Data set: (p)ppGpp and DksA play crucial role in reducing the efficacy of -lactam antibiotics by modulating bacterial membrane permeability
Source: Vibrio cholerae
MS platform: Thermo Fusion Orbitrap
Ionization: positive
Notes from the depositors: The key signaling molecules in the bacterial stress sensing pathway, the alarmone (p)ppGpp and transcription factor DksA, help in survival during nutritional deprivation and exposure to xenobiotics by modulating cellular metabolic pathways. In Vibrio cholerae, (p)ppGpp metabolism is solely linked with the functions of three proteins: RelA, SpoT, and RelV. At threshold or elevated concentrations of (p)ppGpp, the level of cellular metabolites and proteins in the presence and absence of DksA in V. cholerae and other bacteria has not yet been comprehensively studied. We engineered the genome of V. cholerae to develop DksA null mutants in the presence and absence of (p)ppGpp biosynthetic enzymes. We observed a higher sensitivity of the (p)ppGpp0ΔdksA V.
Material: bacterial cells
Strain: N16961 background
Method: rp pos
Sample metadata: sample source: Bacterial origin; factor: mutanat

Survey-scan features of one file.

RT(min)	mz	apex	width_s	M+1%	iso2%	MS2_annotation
9.41	267.159	2.8e4	11	-	-
9.43	398.241	3.6e5	9	21	-
9.43	376.259	2.7e5	9	22	-
9.43	393.286	2.3e5	5	-	-
9.43	225.149	5.9e4	14	-	-
9.46	225.196	5.9e4	9	-	-
9.46	197.154	4.2e4	41	-	-
9.46	261.146	3.6e4	9	-	-
9.46	214.253	3.3e4	7	-	-
9.46	230.248	3.1e4	7	-	-
9.46	263.056	2.6e4	16	-	-
9.49	241.141	7.7e5	5	12	-	C11H22NaO4+
9.49	219.159	2.4e5	7	-	-	C11H23O4+
9.49	415.317	7.9e4	7	-	-	C22H43N2O5+
9.49	257.115	4.4e4	7	-	-
9.49	235.133	3.3e4	9	-	-
9.49	115.112	2.8e4	9	-	-
9.49	203.143	2.3e4	20	-	-
9.52	311.185	3.1e5	5	-	-
9.52	273.110	2.5e5	7	-	-	C14H18NaO4+
9.52	251.128	2.5e5	7	-	-	C14H19O4+
9.52	333.167	2.3e5	5	-	-
9.52	277.180	1.6e5	7	-	-	C17H25O3+
9.52	371.316	5.7e4	41	24	-
9.52	173.154	4.2e4	7	-	-
9.52	341.316	3.4e4	7	-	-
9.52	87.044	2.5e4	9	-	-
9.55	317.172	4.1e5	7	-	-
9.55	101.003	7.1e4	114	-	-
9.55	298.243	6.8e4	215	-	-
9.55	175.112	3.5e4	11	-	-
9.55	149.096	3.3e4	14	-	-
9.55	263.125	2.0e4	12	-	-
9.58	288.290	1.9e5	12	17	-
9.58	295.190	1.6e5	5	-	-
9.58	215.125	6.0e4	256	-	-
9.58	217.122	5.4e4	9	-	-
9.58	134.081	4.8e4	229	-	-
9.58	393.297	4.4e4	28	24	-
9.61	304.300	2.9e5	7	-	-	C21H38N [M]+
9.61	170.096	5.1e4	7	-	-
9.61	201.125	4.8e4	12	-	-
9.61	267.157	3.4e4	16	-	-
9.64	201.127	3.9e4	7	-	-
9.64	271.130	3.8e4	9	-	-
9.64	249.146	3.6e4	7	-	-
9.64	244.263	1.8e4	7	-	-
9.67	432.238	4.4e5	7	26	-
9.67	437.194	3.8e5	7	25	-
9.67	249.185	2.9e5	11	-	-	C16H25O2+
9.67	415.212	2.3e5	7	27	-
9.67	255.157	8.8e4	121	-	-
9.67	576.280	6.2e4	5	-	-
9.67	237.149	2.4e4	9	-	-
9.67	379.282	2.1e4	18	-	-
9.70	195.102	1.3e5	7	-	-
9.70	181.159	9.3e4	7	-	-
9.70	203.141	4.4e4	9	-	-
9.73	239.162	1.8e5	69	15	-
9.73	233.154	9.3e4	9	-	-	C15H21O2+
9.73	273.110	6.5e4	7	-	-
9.73	412.321	5.3e4	5	-	-
9.73	478.368	2.3e4	27	-	-
9.76	369.311	5.2e5	9	23	-	C21H41N2O3+
9.76	293.175	1.8e5	7	-	-	C17H25O4+
9.76	315.157	1.6e5	7	-	-
9.76	765.465	5.0e4	60	-	-
9.76	328.321	2.9e4	7	-	-
9.79	228.196	1.1e5	7	-	-	C13H26NO2+
9.79	760.486	7.0e4	46	51	-
9.79	286.274	6.2e4	7	-	-
9.79	242.248	2.8e4	12	-	-
9.79	270.279	2.5e4	25	-	-
9.79	791.481	2.4e4	53	42	-
9.82	738.504	5.8e5	44	-	-	C39H74NO8P [M+Na]+
9.82	179.143	1.6e5	23	-	-	C12H19O+
9.82	316.321	7.1e4	12	-	-
9.82	314.305	1.9e4	7	-	-
9.82	187.112	1.8e4	9	-	-
9.85	343.296	4.6e5	7	21	-	Lauramidopropyl betaine, C19H38N2O3 [M+H]+
9.85	319.079	4.5e4	7	-	-
9.88	243.136	8.8e4	7	-	-
9.88	221.154	7.0e4	30	-	-
9.88	253.141	2.8e4	11	-	-
9.88	479.836	2.6e4	9	64	-
9.88	766.469	2.1e4	68	-	-
9.88	501.849	1.9e4	11	-	-
9.91	199.169	5.0e5	9	13	-	C12H23O2+
9.91	221.151	4.5e5	5	14	-
9.91	739.508	2.6e5	44	15	-
9.91	377.738	1.5e5	50	42	-
9.91	181.159	1.5e5	7	-	-
9.91	261.146	1.3e5	5	-	-
9.91	435.810	4.3e4	9	-	-
9.91	740.512	4.2e4	46	-	-
9.91	457.823	3.5e4	11	53	-
9.91	460.301	2.2e4	9	-	-
9.91	367.209	2.1e4	11	-	-
9.91	482.314	2.0e4	9	-	-
9.94	717.526	2.4e6	48	19	-
9.94	203.143	3.2e5	11	14	-	C14H19O+
9.94	332.331	1.4e5	7	-	-	C23H42N [M]+
9.94	225.125	1.2e5	9	14	-	C14H18NaO+
9.94	385.725	6.4e4	46	48	-
9.94	413.797	3.3e4	9	43	-
9.94	804.604	2.9e4	9	61	-
9.94	416.275	2.7e4	9	-	-
9.94	809.559	2.6e4	9	-	-
9.94	735.496	2.5e4	28	88	-
9.94	438.288	2.4e4	7	-	-
9.97	301.177	1.1e5	5	-	-
9.97	251.164	1.1e5	7	-	-	C15H23O3+
9.97	296.222	1.1e5	5	-	-
9.97	760.578	5.0e4	11	45	-
9.97	325.271	4.9e4	9	-	-
9.97	287.201	4.1e4	7	-	-
9.97	303.289	3.8e4	9	-	-
9.97	765.531	3.7e4	7	52	-
9.97	371.327	3.5e4	7	-	-
9.97	320.316	2.8e4	12	-	-
9.97	209.154	2.6e4	9	-	-
9.97	743.551	1.9e4	7	-	-
10.00	370.251	4.0e4	44	-	-
10.00	699.525	3.0e4	11	45	-
10.00	741.525	2.0e4	46	-	-
10.00	247.169	2.0e4	11	-	-
10.00	218.154	1.8e4	7	-	-
10.03	716.523	5.5e6	50	-	-	PE 34:2, C39H74NO8P [M+H]+
10.03	235.169	4.3e5	5	16	-	C15H23O2+
10.03	584.473	2.3e5	9	32	-
10.03	277.180	2.2e5	7	-	-	C17H25O3+
10.03	628.499	1.9e5	7	35	-	C32H70NO10+
10.03	589.429	1.9e5	9	31	-
10.03	369.298	1.9e5	9	19	-
10.03	633.455	1.5e5	9	34	-
10.03	672.526	1.3e5	9	34	-
10.03	677.481	1.1e5	9	33	-
10.03	567.447	9.2e4	9	28	-
10.03	611.473	6.6e4	7	35	-
10.03	364.342	6.3e4	9	-	-
10.03	347.316	5.9e4	9	-	-
10.03	655.499	4.9e4	9	-	-
10.03	150.113	3.5e4	204	-	-
10.03	381.261	3.3e4	7	-	-
10.03	291.196	3.3e4	9	-	-
10.03	775.421	2.6e4	64	50	-
10.03	719.486	2.5e4	57	44	-
10.03	257.151	2.5e4	5	-	-
10.03	376.306	2.4e4	7	-	-
10.03	413.266	2.1e4	76	-	-
10.03	272.204	1.7e4	39	-	-
10.06	457.350	3.5e5	7	27	-
10.06	193.159	3.3e5	12	14	-	C13H21O+
10.06	501.376	3.1e5	7	28	-
10.06	540.447	2.7e5	9	29	-
10.06	413.324	2.5e5	9	24	-
10.06	496.421	2.3e5	7	26	-
10.06	545.402	2.3e5	9	31	-
10.06	452.395	1.7e5	7	29	-
10.06	479.394	1.4e5	7	30	-
10.06	391.342	1.3e5	9	-	-
10.06	523.421	1.1e5	9	32	-
10.06	435.368	1.1e5	7	31	-
10.06	215.141	1.1e5	12	12	-
10.06	408.368	9.4e4	9	24	-
10.06	741.468	3.5e4	57	49	-
10.06	300.290	2.1e4	11	-	-
10.09	249.185	1.1e5	7	-	-
10.09	219.174	3.8e4	25	-	-
10.09	267.157	3.6e4	14	-	-
10.09	275.201	2.4e4	34	-	-
10.09	730.475	2.1e4	39	51	-
10.09	573.907	2.1e4	16	55	-
10.12	337.235	1.4e5	7	20	-
10.12	369.750	7.3e4	46	-	-
10.12	332.280	7.3e4	7	-	-
10.12	340.357	4.7e4	20	31	-
10.12	163.112	4.1e4	18	-	-
10.12	237.185	4.0e4	5	-	-
10.12	284.331	3.9e4	9	-	-
10.12	759.447	3.4e4	60	-	-
10.12	722.990	2.9e4	37	-	-
10.12	233.154	2.8e4	9	-	-
10.12	279.232	2.6e4	9	-	-
10.12	551.504	2.3e4	52	53	-
10.15	200.201	4.2e5	7	-	-
10.15	718.537	3.9e5	25	54	15	PE 34:1, C39H76NO8P [M+H]+
10.15	547.472	6.4e4	53	37	-
10.15	281.172	4.3e4	12	-	-
10.15	678.507	3.8e4	44	36	-
10.15	242.248	3.0e4	9	-	-
10.15	259.190	2.6e4	12	-	-
10.15	645.449	2.3e4	44	-	-
10.15	673.481	2.2e4	52	51	-
10.15	737.985	1.8e4	37	-	-
10.18	298.310	2.8e5	11	20	-	C19H40NO+
10.18	769.499	2.1e5	52	45	12	C40H75O10P [M+Na]+
10.18	191.143	3.8e4	9	-	-
10.18	320.292	3.4e4	9	-	-
10.21	304.300	3.8e5	11	23	-
10.21	74.097	1.1e5	203	-	-
10.21	662.476	7.2e4	44	-	-
10.21	388.342	3.7e4	5	-	-
10.21	217.159	2.9e4	12	-	-
10.24	301.141	1.8e6	7	18	-
10.24	279.159	1.5e6	7	18	-
10.24	149.023	2.2e5	7	-	-
10.24	205.086	1.5e5	7	-	-
10.24	579.293	1.1e5	7	-	-
10.24	324.217	6.1e4	7	-	-
10.24	163.039	4.4e4	7	-	-
10.24	181.050	3.7e4	7	-	-
10.24	352.248	2.5e4	7	-	-
10.24	311.126	2.2e4	7	-	-
10.24	551.894	2.1e4	16	60	-
10.24	575.392	2.0e4	7	-	-
10.27	577.521	4.4e4	60	44	-
10.27	412.379	3.5e4	16	-	-
10.27	529.881	2.9e4	14	58	-
10.27	521.457	2.3e4	64	-	-
10.29	575.503	3.0e5	53	38	5
10.29	371.327	2.9e5	7	21	-	C21H43N2O3+
10.29	748.521	8.4e4	55	24	-
10.29	272.222	6.6e4	7	-	-
10.29	271.227	5.1e4	9	-	-
10.29	293.209	4.2e4	9	-	-
10.29	195.174	3.0e4	9	-	-
10.29	285.242	3.0e4	12	-	-
10.29	507.867	2.4e4	16	60	-
10.29	315.196	2.1e4	7	-	-
10.29	389.112	2.0e4	7	-	-
10.29	289.216	2.0e4	27	-	-
10.32	375.287	3.7e4	11	-	-
10.32	311.258	3.4e4	34	-	-
10.32	421.272	3.1e4	9	-	-
10.32	483.272	3.1e4	21	-	-
10.32	766.561	2.5e4	27	54	-
10.32	736.513	2.1e4	41	43	-
10.32	505.254	2.0e4	21	-	-
10.32	465.261	2.0e4	25	-	-
10.35	270.279	1.8e5	7	17	-	C17H36NO+
10.35	764.544	1.6e5	44	48	15	PG 34:2, C40H75O10P [M+NH4]+
10.35	271.169	1.3e5	5	-	-	C18H23O2+
10.35	321.150	9.6e4	11	16	-
10.35	343.132	6.8e4	11	20	-
10.35	228.196	4.4e4	11	-	-
10.35	771.514	2.7e4	18	-	-
10.35	417.139	2.6e4	11	-	-
10.35	357.261	2.3e4	7	-	-
10.35	313.235	2.2e4	11	-	-
10.35	401.167	1.9e4	11	-	-
10.35	408.309	1.9e4	7	-	-
10.35	582.509	1.8e4	36	40	-
10.38	549.488	1.1e6	78	38	7	C35H65O4+
10.38	743.483	6.4e5	55	41	10	C38H73O10P [M+Na]+
10.38	721.501	4.9e5	55	40	-	C38H73O10P [M+H]+
10.38	738.528	4.3e5	44	43	8	PG 32:1, C38H73O10P [M+NH4]+
10.38	747.517	1.9e5	53	-	-	C40H76O10P+
10.38	680.486	1.2e5	14	36	8
10.38	452.277	5.5e4	18	-	-
10.38	427.378	4.3e4	18	34	-
10.38	475.297	3.9e4	12	-	-
10.38	647.465	3.2e4	46	40	-
10.38	445.314	3.0e4	9	-	-
10.38	401.288	3.0e4	9	-	-
10.38	663.478	2.7e4	46	-	-
10.38	489.340	2.3e4	9	-	-
10.38	485.854	2.3e4	12	-	-
10.38	440.358	2.0e4	7	-	-
10.41	734.471	3.1e4	60	-	-
10.41	449.360	3.0e4	16	-	-
10.41	484.385	2.8e4	7	-	-
10.41	528.411	2.7e4	11	-	-
10.41	572.437	2.7e4	9	-	-
10.41	616.463	2.5e4	9	-	-
10.41	724.976	2.3e4	28	70	-
10.41	577.393	2.3e4	9	-	-
10.41	533.366	2.2e4	9	-	-
10.41	660.490	2.0e4	7	-	-
10.41	621.419	2.0e4	7	-	-
10.41	728.523	1.8e4	28	61	-
10.44	651.567	1.4e5	25	44	11	C39H75N2O5+
10.44	714.494	5.4e4	46	20	-
10.44	221.190	5.0e4	9	-	-
10.44	395.241	3.2e4	7	-	-
10.44	652.455	2.4e4	11	-	-
10.44	390.285	2.1e4	9	-	-
10.47	315.157	1.5e5	7	16	-
10.47	293.175	1.4e5	7	13	-
10.47	372.717	6.9e4	43	40	-
10.47	312.326	5.6e4	9	22	-
10.47	357.243	5.4e4	37	-	-
10.47	664.458	4.2e4	21	-	-
10.47	701.993	2.3e4	30	-	-
10.47	282.279	1.8e4	14	-	-
10.50	205.159	3.7e5	7	14	-	C14H21O+
10.50	123.081	7.6e4	5	-	-
10.50	312.363	3.2e4	9	-	-
10.50	537.535	2.9e4	46	-	-
10.50	365.734	2.3e4	32	-	-
10.50	328.321	1.8e4	7	-	-
10.53	384.347	2.2e6	9	24	3	C23H46NO3+
10.53	338.342	6.9e5	12	24	3	C22H44NO+
10.53	545.416	6.3e4	9	35	-
10.53	429.405	4.8e4	9	30	-
10.53	321.240	4.7e4	7	-	-
10.53	281.248	4.3e4	9	-	-
10.53	447.347	3.8e4	16	25	-
10.53	767.687	2.7e4	7	-	-
10.53	649.552	2.5e4	21	50	-
10.53	717.968	2.2e4	19	-	-
10.56	406.329	6.7e5	9	24	3
10.56	466.535	9.5e4	21	35	-
10.56	789.669	5.3e4	9	-	-
10.56	416.374	4.2e4	7	-	-
10.56	563.265	3.6e4	9	41	-
10.56	457.436	3.0e4	11	29	-
10.56	517.421	2.2e4	9	-	-
10.56	701.493	2.0e4	25	45	-
10.59	663.454	9.0e4	55	-	-
10.59	709.982	4.3e4	27	13	-
10.59	287.201	3.3e4	14	-	-
10.59	650.477	2.6e4	20	38	-
10.59	706.502	1.7e4	18	46	-
10.62	692.513	1.1e6	35	16	2
10.62	309.204	2.3e5	7	18	-
10.62	335.165	1.1e5	11	20	-
10.62	357.147	6.4e4	11	15	-
10.62	304.248	5.6e4	7	-	-
10.62	580.445	5.2e4	11	30	-
10.62	531.408	3.8e4	18	31	-
10.62	685.436	3.5e4	28	-	-
10.62	558.463	2.7e4	11	-	-
10.62	553.389	2.6e4	14	-	-
10.62	319.224	1.8e4	11	-	-
10.62	330.210	1.8e4	5	-	-
10.65	284.295	2.4e5	9	21	-
10.65	676.492	6.1e4	27	43	-
10.65	575.490	5.6e4	11	40	-
10.65	431.155	2.3e4	14	-	-
10.65	415.183	1.9e4	12	-	-
10.71	259.206	8.7e4	7	-	-
10.71	329.172	2.9e4	7	-	-
10.71	307.190	2.9e4	9	-	-
10.74	669.067	2.1e4	18	-	-
10.74	659.963	2.1e4	18	-	-
10.77	688.492	3.9e6	18	42	-
10.77	710.473	1.4e5	20	45	-
10.77	696.473	5.1e4	28	91	-
10.77	438.503	3.7e4	16	43	-
10.77	454.293	3.0e4	27	-	-
10.77	360.248	2.8e4	21	-	-
10.77	704.457	2.8e4	21	69	-
10.77	708.473	2.1e4	16	74	-
10.77	688.987	1.8e4	27	-	-
10.77	323.219	1.8e4	7	-	-
10.80	664.492	1.2e7	21	39	9	PE 30:0, C35H70NO8P [M+H]+
10.80	686.473	4.0e5	25	41	-	C35H70NO8P [M+Na]+
10.80	399.358	1.1e5	7	-	-
10.80	363.723	7.6e4	18	34	-
10.80	299.258	5.8e4	12	20	-
10.80	371.258	5.1e4	7	-	-
10.80	321.240	4.5e4	12	-	-
10.80	303.232	4.5e4	12	-	-
10.80	313.274	4.0e4	27	-	-
10.80	355.734	3.1e4	18	49	-
10.80	695.465	2.4e4	16	75	-
10.80	664.277	1.8e4	18	-	-
10.83	283.263	6.5e4	14	20	-
10.83	683.465	3.4e4	18	102	-
10.83	359.709	3.3e4	21	-	-
10.83	323.256	2.5e4	11	-	-
10.83	371.709	1.9e4	18	-	-
10.86	351.723	2.0e5	21	41	-
10.86	359.747	5.7e4	21	-	-
10.89	366.373	6.0e4	12	25	-
10.89	328.285	5.8e4	9	-	-
10.89	419.277	4.8e4	9	-	-
10.89	458.348	4.4e4	9	-	-
10.89	282.279	3.1e4	11	-	-
10.89	414.321	2.5e4	7	-	-
10.89	352.739	2.0e4	20	43	-
10.92	590.426	9.3e4	7	32	-
10.92	634.453	7.9e4	9	37	-	C33H64NO10+
10.92	551.355	7.6e4	9	24	-
10.92	507.329	7.1e4	9	29	-
10.92	463.303	7.1e4	9	26	-
10.92	546.400	6.8e4	9	33	-
10.92	595.382	6.6e4	9	33	-
10.92	639.408	5.9e4	7	40	-
10.92	502.374	5.6e4	9	-	-
10.92	678.480	5.4e4	7	36	-
10.92	608.429	5.2e4	11	39	-
10.92	683.434	5.2e4	9	-	-
10.92	727.461	3.8e4	9	49	-
10.92	702.508	3.5e4	21	41	-
10.92	766.532	3.3e4	11	52	-
10.92	573.400	2.3e4	7	-	-
10.92	529.373	2.2e4	7	-	-
10.92	441.321	1.8e4	5	-	-
